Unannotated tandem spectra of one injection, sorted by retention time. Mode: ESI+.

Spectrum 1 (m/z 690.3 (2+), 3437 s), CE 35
strong (>30%): 420.9 529.3 655.6 673.3 719.7 769.9 862.5 946.7
medium (5-30%): 653.4 877.3

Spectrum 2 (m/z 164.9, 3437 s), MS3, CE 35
strong (>30%): 147.0
medium (5-30%): 60.5 128.8 146.4
weak (<5%): 111.0 123.3 128.0

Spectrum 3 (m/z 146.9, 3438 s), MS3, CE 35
strong (>30%): 68.9
medium (5-30%): 128.3 128.9
weak (<5%): 125.8

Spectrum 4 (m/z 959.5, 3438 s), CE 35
strong (>30%): 364.8 457.5 485.1 615.3 839.4 899.8 934.7
medium (5-30%): 633.0

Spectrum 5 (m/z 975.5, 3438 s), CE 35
strong (>30%): 599.2 616.4 617.2 634.1 800.2 814.2
medium (5-30%): 457.6 474.9 615.5 711.4

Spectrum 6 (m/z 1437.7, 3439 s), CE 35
strong (>30%): 1221.3

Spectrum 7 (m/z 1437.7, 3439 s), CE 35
strong (>30%): 996.3 1305.5
medium (5-30%): 493.4 773.6

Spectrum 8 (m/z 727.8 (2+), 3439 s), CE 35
strong (>30%): 459.7 632.5 646.6 690.6 817.5 975.4 1195.2 1301.1
medium (5-30%): 709.3 710.5

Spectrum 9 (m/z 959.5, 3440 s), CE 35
strong (>30%): 485.4 798.4 813.4 899.6
medium (5-30%): 369.2 443.3 506.3 633.6 799.2 940.9

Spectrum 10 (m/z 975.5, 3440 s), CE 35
strong (>30%): 367.4 421.6 599.9 865.5 887.7
medium (5-30%): 457.7 463.8 581.5

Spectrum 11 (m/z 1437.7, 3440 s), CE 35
strong (>30%): 802.8 1367.7

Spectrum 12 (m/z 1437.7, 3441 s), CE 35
strong (>30%): 574.3 1290.0 1361.7
medium (5-30%): 768.0 930.7 1325.0

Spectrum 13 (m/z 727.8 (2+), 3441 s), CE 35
strong (>30%): 671.3 695.1 706.1 711.6 807.5 890.8 975.0 1282.5 1305.8 1338.9

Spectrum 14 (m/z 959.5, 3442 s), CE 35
strong (>30%): 554.8 648.7 765.0 777.2 922.0
medium (5-30%): 439.5 485.2

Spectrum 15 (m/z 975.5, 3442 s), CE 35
strong (>30%): 424.2 439.6 457.6 527.3 677.6 897.1 940.2
medium (5-30%): 375.1

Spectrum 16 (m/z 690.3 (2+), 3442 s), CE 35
strong (>30%): 619.7 645.0 673.0 673.7
medium (5-30%): 182.5 322.1 385.5 773.0
weak (<5%): 525.1

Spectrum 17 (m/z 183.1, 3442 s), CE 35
strong (>30%): 146.9 164.9
medium (5-30%): 128.9
weak (<5%): 68.9 111.0

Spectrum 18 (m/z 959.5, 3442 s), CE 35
strong (>30%): 330.1 456.2 900.3
medium (5-30%): 457.4 749.3 838.0

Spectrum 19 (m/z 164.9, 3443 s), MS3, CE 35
strong (>30%): 147.0
medium (5-30%): 129.0
weak (<5%): 68.9 80.8 83.0 86.6 110.9 145.6

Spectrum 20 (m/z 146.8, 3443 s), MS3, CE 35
strong (>30%): 69.0
medium (5-30%): 111.1 128.9

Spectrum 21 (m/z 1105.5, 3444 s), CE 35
strong (>30%): 930.3 956.4 974.3 1087.4
medium (5-30%): 732.6 902.7 915.5 928.3 946.4 1069.8

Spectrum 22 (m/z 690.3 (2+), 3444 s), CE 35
strong (>30%): 479.2 584.5 655.6 701.5 765.3 782.7 1122.6

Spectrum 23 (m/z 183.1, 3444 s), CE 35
strong (>30%): 146.8 164.9
medium (5-30%): 129.0
weak (<5%): 68.9 110.9

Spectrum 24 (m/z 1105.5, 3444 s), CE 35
strong (>30%): 931.3 956.6
medium (5-30%): 886.7 903.6 927.9 934.8 947.5 975.3 1021.6 1087.2

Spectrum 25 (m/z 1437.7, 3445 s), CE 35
strong (>30%): 438.4 937.6 1137.3

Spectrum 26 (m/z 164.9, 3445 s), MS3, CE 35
strong (>30%): 147.0
medium (5-30%): 111.0 129.0
weak (<5%): 137.1

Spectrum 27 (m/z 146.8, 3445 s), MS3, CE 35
strong (>30%): 68.9 86.8 129.0

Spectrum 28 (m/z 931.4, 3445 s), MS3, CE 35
strong (>30%): 903.3
medium (5-30%): 333.5 717.3 906.3
weak (<5%): 289.6 734.1 740.2 886.7

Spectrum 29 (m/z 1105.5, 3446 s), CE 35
strong (>30%): 902.5 930.2 974.3 1087.6
medium (5-30%): 872.0 928.4 946.6 956.3 1052.1 1069.3

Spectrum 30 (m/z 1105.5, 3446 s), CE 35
strong (>30%): 902.5 930.2 931.5 957.4 975.4 1088.5
medium (5-30%): 513.4 956.6 974.3 1087.6

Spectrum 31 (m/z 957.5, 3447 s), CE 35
strong (>30%): 844.2 918.1 944.1
medium (5-30%): 353.1 765.3 803.5 824.1 845.6
weak (<5%): 926.3

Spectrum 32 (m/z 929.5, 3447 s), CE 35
strong (>30%): 820.5 834.7 863.7 893.9
medium (5-30%): 524.9 736.3 847.6 885.7 896.7

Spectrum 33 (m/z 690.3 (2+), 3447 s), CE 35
strong (>30%): 677.7 716.4 816.4
medium (5-30%): 267.4 652.5 672.2 929.2 943.6 1183.2 1337.8

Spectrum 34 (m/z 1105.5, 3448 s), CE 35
strong (>30%): 902.5 930.2 956.4 974.2 1087.5
medium (5-30%): 687.4 727.4 931.2 946.4
weak (<5%): 642.4

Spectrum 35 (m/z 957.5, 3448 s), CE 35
strong (>30%): 611.6 837.8 844.7 919.7 920.5 940.0
medium (5-30%): 261.4

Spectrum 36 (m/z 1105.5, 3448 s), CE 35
strong (>30%): 903.4 930.4 931.4 957.4 974.2 975.2 1088.3
medium (5-30%): 902.4 946.4 956.4

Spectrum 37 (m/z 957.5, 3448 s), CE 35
strong (>30%): 412.8 443.3 630.1 638.5
medium (5-30%): 525.6

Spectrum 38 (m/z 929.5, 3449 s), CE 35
strong (>30%): 774.4
medium (5-30%): 783.1

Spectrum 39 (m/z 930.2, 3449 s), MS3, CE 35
strong (>30%): 902.4
medium (5-30%): 397.9 717.2 744.5 885.2

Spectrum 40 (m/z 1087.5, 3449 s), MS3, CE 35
strong (>30%): 483.9 928.5 956.5 974.1
medium (5-30%): 697.5 911.7 930.3

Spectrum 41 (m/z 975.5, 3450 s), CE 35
strong (>30%): 421.2 615.2 633.4 712.8 813.1
medium (5-30%): 320.9 439.3 457.6 711.3 827.5

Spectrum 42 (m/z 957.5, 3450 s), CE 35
strong (>30%): 523.8 738.6 742.3 759.4 793.6 939.8
medium (5-30%): 437.5 589.3 857.7 929.4

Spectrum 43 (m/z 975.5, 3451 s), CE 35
strong (>30%): 299.4 456.9 457.5 632.8 799.1 813.3 958.5
medium (5-30%): 615.5 634.3 857.0

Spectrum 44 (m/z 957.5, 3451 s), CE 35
strong (>30%): 490.7 554.0 894.5 896.1 899.8 918.2

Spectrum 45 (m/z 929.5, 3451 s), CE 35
strong (>30%): 768.5
medium (5-30%): 483.2 488.3 527.4 614.9 819.9 846.2 907.7 911.7 912.7

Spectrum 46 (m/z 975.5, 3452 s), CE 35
strong (>30%): 307.4 457.4 597.4 615.0 615.6 633.2 650.7 812.7 858.5 931.7

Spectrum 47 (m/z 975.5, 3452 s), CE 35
strong (>30%): 733.3 931.6 948.1
medium (5-30%): 349.6 404.7 457.5 597.4 598.6 615.2 811.5

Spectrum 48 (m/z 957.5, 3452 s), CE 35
strong (>30%): 757.6 884.7 900.5 921.3
medium (5-30%): 747.2 817.5
weak (<5%): 630.5 710.2

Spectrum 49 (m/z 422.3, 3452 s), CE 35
strong (>30%): 269.2 351.2 369.4 386.8 403.9 404.9
medium (5-30%): 251.1 359.1 409.1 412.7

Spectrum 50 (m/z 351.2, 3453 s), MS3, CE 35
strong (>30%): 277.3
medium (5-30%): 131.1 135.2 151.1 162.9 189.3 199.1 259.3 291.5 333.3

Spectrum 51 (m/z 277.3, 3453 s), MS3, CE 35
strong (>30%): 175.2 217.2 231.3 241.1 249.2 259.3
medium (5-30%): 135.2 185.1 203.3 221.1

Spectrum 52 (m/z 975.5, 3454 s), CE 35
strong (>30%): 457.3 615.4 633.2
medium (5-30%): 439.3 471.8 597.0 597.9 813.1 931.0 956.6

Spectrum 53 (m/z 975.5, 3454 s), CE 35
strong (>30%): 439.4 457.3 597.4 615.3 633.1 813.3
medium (5-30%): 421.5 631.7 812.6 814.0

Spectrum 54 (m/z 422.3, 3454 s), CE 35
strong (>30%): 368.9 387.1 404.3
medium (5-30%): 247.1 265.4 269.2 333.2 351.2 369.6 408.4

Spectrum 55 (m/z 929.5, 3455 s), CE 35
strong (>30%): 864.9 914.4
medium (5-30%): 686.0 694.5 698.2 912.5
weak (<5%): 843.0

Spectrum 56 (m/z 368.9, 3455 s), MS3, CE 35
strong (>30%): 173.0 277.1 351.7

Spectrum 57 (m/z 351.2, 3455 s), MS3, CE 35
strong (>30%): 277.3
medium (5-30%): 149.0 179.1 231.3 241.4 259.2 295.4 333.3
weak (<5%): 175.2 221.4

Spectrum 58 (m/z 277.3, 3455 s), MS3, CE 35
strong (>30%): 241.3 259.2
medium (5-30%): 110.8 149.0 153.3 157.0 165.3 207.1 217.1 221.3

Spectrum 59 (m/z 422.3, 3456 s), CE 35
strong (>30%): 247.0 269.3 369.1 387.3 404.5
medium (5-30%): 209.2 351.4 386.5 405.2
weak (<5%): 151.2

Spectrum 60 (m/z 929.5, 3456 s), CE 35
strong (>30%): 633.5 698.6 700.6 738.5 878.7 885.3 902.7 912.5
medium (5-30%): 780.8 832.8

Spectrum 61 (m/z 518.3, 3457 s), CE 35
strong (>30%): 369.9 500.3
medium (5-30%): 359.7 377.4 400.3 415.4 441.6 472.9 482.7 497.8

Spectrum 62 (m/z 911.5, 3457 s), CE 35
strong (>30%): 566.3 875.3 893.6

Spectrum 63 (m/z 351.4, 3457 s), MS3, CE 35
strong (>30%): 277.3
medium (5-30%): 207.0 231.3 295.2
weak (<5%): 151.1 173.0 187.3 249.0 259.3 333.3

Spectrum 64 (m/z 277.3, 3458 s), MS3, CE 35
strong (>30%): 189.3 249.3 259.1
medium (5-30%): 95.0 98.9 147.2 164.9 187.1 221.1 231.3

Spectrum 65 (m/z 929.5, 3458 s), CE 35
strong (>30%): 436.1 695.8 730.8 733.4 749.4 760.0 764.2 906.0 906.7 911.9

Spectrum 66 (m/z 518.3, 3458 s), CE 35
strong (>30%): 215.2 388.3 426.9 499.9 509.4
medium (5-30%): 496.2

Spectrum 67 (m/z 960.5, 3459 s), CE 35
strong (>30%): 928.0
medium (5-30%): 671.4 840.8 899.9 923.3

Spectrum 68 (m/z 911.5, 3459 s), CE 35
strong (>30%): 658.0 801.6 829.5 893.8
medium (5-30%): 299.9 304.1 441.4 712.5 873.3 883.0

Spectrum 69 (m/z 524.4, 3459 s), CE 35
strong (>30%): 506.5
medium (5-30%): 184.1
weak (<5%): 269.4 427.6

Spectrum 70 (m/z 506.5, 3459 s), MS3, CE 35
strong (>30%): 447.4
medium (5-30%): 150.8
weak (<5%): 165.4 311.4 332.5 488.5

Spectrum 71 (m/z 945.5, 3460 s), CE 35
strong (>30%): 277.2 439.3 521.1 579.2 615.3 835.9 865.6 871.2 929.9
medium (5-30%): 597.3

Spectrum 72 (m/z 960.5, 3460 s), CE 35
strong (>30%): 787.7 940.9 941.6
medium (5-30%): 503.7 900.7 942.6 952.3
weak (<5%): 486.2

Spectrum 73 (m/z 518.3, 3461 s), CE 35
strong (>30%): 405.5 431.2 500.3
medium (5-30%): 190.2 204.8 240.9 359.1 387.5 509.1 510.7

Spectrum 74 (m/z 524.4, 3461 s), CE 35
strong (>30%): 506.4
medium (5-30%): 184.1
weak (<5%): 480.5 515.3

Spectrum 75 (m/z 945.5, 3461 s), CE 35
strong (>30%): 355.2 580.5 766.7 853.5
medium (5-30%): 404.4 423.8 553.3 616.3 720.5 905.5

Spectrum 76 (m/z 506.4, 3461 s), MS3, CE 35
strong (>30%): 446.9 447.6
medium (5-30%): 311.7 408.2
weak (<5%): 323.3

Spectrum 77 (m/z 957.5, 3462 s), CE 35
strong (>30%): 578.1 632.3 671.4 923.6
medium (5-30%): 842.4 938.7

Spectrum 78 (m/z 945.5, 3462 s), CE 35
strong (>30%): 439.5 589.0 597.7 615.4 759.5
medium (5-30%): 403.3 421.6 570.9 579.8 729.5

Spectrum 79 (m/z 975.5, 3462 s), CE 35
strong (>30%): 400.4 457.4 467.2 580.4 635.6 911.9 942.0
medium (5-30%): 381.5 848.5

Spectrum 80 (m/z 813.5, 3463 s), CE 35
strong (>30%): 439.1 457.3 615.4
medium (5-30%): 381.4 421.5 475.0 502.9 597.3 632.9
weak (<5%): 323.4

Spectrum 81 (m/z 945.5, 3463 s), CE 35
strong (>30%): 347.3 439.3 440.4 457.2 598.4 615.3 633.9 712.5 766.3 905.5

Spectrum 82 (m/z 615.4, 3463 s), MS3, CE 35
strong (>30%): 237.4 349.4 379.4 413.3 421.3 597.6

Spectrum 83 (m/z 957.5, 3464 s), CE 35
strong (>30%): 793.8 811.5 813.1
medium (5-30%): 555.5 567.5 597.2 597.9 615.3 777.7 804.5

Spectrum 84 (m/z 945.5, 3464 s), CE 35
strong (>30%): 421.5 439.4 597.2 615.4 889.7
medium (5-30%): 457.3 579.5 729.6 784.8 836.5

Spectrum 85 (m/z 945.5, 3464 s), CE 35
strong (>30%): 424.3 457.0 571.4 572.4 589.5 615.3 689.5
medium (5-30%): 616.4 634.4 765.4

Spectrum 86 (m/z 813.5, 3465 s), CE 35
strong (>30%): 439.3 457.3 597.4 615.2 633.2
medium (5-30%): 263.4 421.5 437.5 579.6 795.3

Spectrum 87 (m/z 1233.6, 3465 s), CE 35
strong (>30%): 397.8 724.6 1151.1

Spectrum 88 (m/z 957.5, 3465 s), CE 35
strong (>30%): 438.2 596.4 613.5 615.1 621.2 701.3 769.6 782.2 812.8 950.1

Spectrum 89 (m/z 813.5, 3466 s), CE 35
strong (>30%): 439.4 457.3 615.2 633.1
medium (5-30%): 407.4 421.3 579.7 597.4 729.5 754.7

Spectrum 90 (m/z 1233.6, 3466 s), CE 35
strong (>30%): 766.2 835.3 1204.4

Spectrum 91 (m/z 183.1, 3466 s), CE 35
strong (>30%): 146.9 165.0
medium (5-30%): 129.0
weak (<5%): 68.9 110.9

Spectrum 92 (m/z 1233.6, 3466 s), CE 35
strong (>30%): 437.2 899.7 1043.7 1151.2 1215.9

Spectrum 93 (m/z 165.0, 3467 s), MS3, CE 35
strong (>30%): 128.9 146.8
weak (<5%): 68.9 110.9

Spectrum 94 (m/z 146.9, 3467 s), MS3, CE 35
strong (>30%): 68.9 128.9
medium (5-30%): 71.0
weak (<5%): 60.9 85.0

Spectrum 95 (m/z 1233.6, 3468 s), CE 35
strong (>30%): 760.5 824.3 877.9 1051.4 1203.8
medium (5-30%): 1158.4

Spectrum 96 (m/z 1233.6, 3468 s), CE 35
strong (>30%): 699.7 842.3 1030.3 1093.5 1203.2
medium (5-30%): 579.5 975.8

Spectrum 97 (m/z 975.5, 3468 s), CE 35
strong (>30%): 616.5 738.3 815.5 904.6
medium (5-30%): 457.3 739.3 813.1 834.4 905.2

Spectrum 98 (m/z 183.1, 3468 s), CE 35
strong (>30%): 146.9 164.9
medium (5-30%): 128.9
weak (<5%): 69.0 110.9

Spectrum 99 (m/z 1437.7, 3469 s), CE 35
strong (>30%): 485.6
medium (5-30%): 991.8

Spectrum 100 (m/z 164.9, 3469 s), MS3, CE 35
strong (>30%): 146.8
medium (5-30%): 129.0
weak (<5%): 71.0 102.1 104.9 132.9 143.9

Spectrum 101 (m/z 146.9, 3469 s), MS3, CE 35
strong (>30%): 68.9 129.0
medium (5-30%): 82.9 110.9
weak (<5%): 86.7

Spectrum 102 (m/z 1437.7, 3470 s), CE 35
strong (>30%): 1421.1
medium (5-30%): 559.5 1382.1

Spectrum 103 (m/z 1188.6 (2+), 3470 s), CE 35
strong (>30%): 1988.6 1989.9
medium (5-30%): 1910.7 1951.4 1961.3 1979.7 1980.7 1986.0 1991.0 1995.7

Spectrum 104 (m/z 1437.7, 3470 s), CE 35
strong (>30%): 532.0 896.5 1276.8 1408.6

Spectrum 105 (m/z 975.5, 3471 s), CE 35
strong (>30%): 781.8 878.7 904.0
medium (5-30%): 440.5 520.2 617.3 633.1 731.5 743.6 933.9

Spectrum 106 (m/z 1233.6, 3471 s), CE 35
strong (>30%): 348.3 1144.1 1229.9
medium (5-30%): 774.8

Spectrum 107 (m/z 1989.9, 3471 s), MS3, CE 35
strong (>30%): 1947.5 1950.2 1985.8
medium (5-30%): 1823.2 1875.2 1896.7 1910.5 1969.2 1983.2 1985.1

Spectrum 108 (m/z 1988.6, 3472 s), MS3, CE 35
strong (>30%): 1944.9 1983.0
medium (5-30%): 1905.3 1919.1 1948.8 1959.1 1967.5 1973.5 1978.3 1986.0

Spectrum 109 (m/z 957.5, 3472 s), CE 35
strong (>30%): 438.8 455.4 619.2 812.1 840.9 940.0
medium (5-30%): 295.5 614.0 819.6

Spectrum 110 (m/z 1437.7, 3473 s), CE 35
strong (>30%): 605.3 838.6

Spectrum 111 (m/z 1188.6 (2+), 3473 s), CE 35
strong (>30%): 1925.1 1977.6 1982.9 1993.5 1994.8
medium (5-30%): 1950.1 1965.7 1975.1 1984.7 1985.8

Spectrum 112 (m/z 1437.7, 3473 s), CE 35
strong (>30%): 471.0
medium (5-30%): 523.4 1415.7
weak (<5%): 1140.5

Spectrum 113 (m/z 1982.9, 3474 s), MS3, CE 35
strong (>30%): 1886.7 1945.6 1956.8 1964.0
medium (5-30%): 1937.6 1969.7 1972.1 1976.7 1978.7 1982.6

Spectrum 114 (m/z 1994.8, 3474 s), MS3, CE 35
strong (>30%): 1977.6 1987.4
medium (5-30%): 1897.4 1909.5 1910.9 1947.7 1948.4 1951.6 1979.2 1981.4

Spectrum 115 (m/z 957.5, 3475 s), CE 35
strong (>30%): 594.9 699.4 782.3 793.0 939.1 940.2
medium (5-30%): 346.3 360.4 527.2 942.1

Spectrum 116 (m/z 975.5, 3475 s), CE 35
strong (>30%): 438.6 439.6 457.3 615.3 633.0 650.2 813.2
medium (5-30%): 421.1 446.4 870.7

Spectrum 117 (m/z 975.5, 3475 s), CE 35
strong (>30%): 377.2 439.3 457.2 598.4 616.4 633.9 650.7 813.4 863.5
medium (5-30%): 421.1

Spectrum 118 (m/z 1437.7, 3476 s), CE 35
strong (>30%): 1336.5 1338.1
medium (5-30%): 910.8

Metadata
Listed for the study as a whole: food metagenome, blank sample
Acquired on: LTQ-FT (Thermo Fisher Scientific)
This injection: food: Pork hum; organism: food metagenome
Data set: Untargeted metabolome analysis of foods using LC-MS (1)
